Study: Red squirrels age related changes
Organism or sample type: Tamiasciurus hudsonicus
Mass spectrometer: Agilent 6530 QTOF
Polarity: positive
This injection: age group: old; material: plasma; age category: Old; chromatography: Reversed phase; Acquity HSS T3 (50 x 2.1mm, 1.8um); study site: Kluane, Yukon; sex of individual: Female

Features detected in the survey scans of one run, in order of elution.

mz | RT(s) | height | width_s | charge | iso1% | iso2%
676.403 | 1337 | 3.7e3 | 4 | - | - | -
598.359 | 1337 | 3.1e3 | 3 | - | - | -
727.459 | 1337 | 2.1e4 | 3 | 1 | 45 | -
276.634 | 1337 | 1.8e4 | 6 | 2 | 34 | -
297.148 | 1337 | 1.4e4 | 3 | 2 | 35 | -
570.354 | 1337 | 1.1e4 | 3 | - | - | -
666.398 | 1337 | 1.1e4 | 8 | - | - | -
632.354 | 1337 | 1.0e4 | 3 | 1 | 38 | -
277.632 | 1337 | 8.3e3 | 6 | 2 | 33 | -
275.634 | 1337 | 7.6e3 | 6 | - | - | -
816.540 | 1337 | 5.6e3 | 7 | - | - | -
298.146 | 1337 | 5.4e3 | 6 | 2 | 29 | -
598.266 | 1337 | 3.7e3 | 4 | - | - | -
535.297 | 1337 | 3.5e3 | 4 | - | - | -
771.482 | 1338 | 1.8e4 | 4 | - | - | -
524.801 | 1338 | 1.7e4 | 5 | 2 | 98 | -
771.964 | 1338 | 1.3e4 | 4 | 2 | 128 | -
766.498 | 1338 | 1.2e4 | 2 | 1 | 26 | -
765.984 | 1338 | 1.1e4 | 2 | 1 | 45 | -
772.965 | 1338 | 9.6e3 | 3 | 2 | 72 | -
522.796 | 1338 | 6.4e3 | 2 | - | - | -
770.964 | 1338 | 6.4e3 | 3 | - | - | -
523.802 | 1338 | 4.6e3 | 2 | - | - | -
478.326 | 1338 | 7.9e3 | 7 | - | - | -
903.564 | 1339 | 5.3e3 | 4 | 1 | 56 | 25
949.622 | 1340 | 1.2e4 | 3 | 1 | 52 | -
846.531 | 1340 | 1.0e4 | 5 | 2 | 90 | -
562.329 | 1340 | 4.8e3 | 3 | - | - | -
607.849 | 1340 | 4.3e3 | 5 | 2 | 116 | -
947.588 | 1340 | 4.0e3 | 4 | 1 | 61 | -
184.073 | 1340 | 3.0e3 | 10 | - | - | -
612.318 | 1340 | 1.4e4 | 3 | - | - | -
606.357 | 1340 | 8.1e3 | 3 | 1 | 56 | 62
613.313 | 1340 | 6.7e3 | 3 | - | - | -
627.424 | 1340 | 5.9e3 | 4 | 1 | 42 | -
607.853 | 1340 | 5.6e3 | 4 | 2 | 89 | -
860.546 | 1340 | 4.5e3 | 7 | 1 | 49 | -
645.436 | 1340 | 4.2e3 | 3 | - | - | -
971.604 | 1340 | 3.2e3 | 3 | 1 | 71 | 38
598.866 | 1341 | 1.6e4 | 4 | 2 | 73 | -
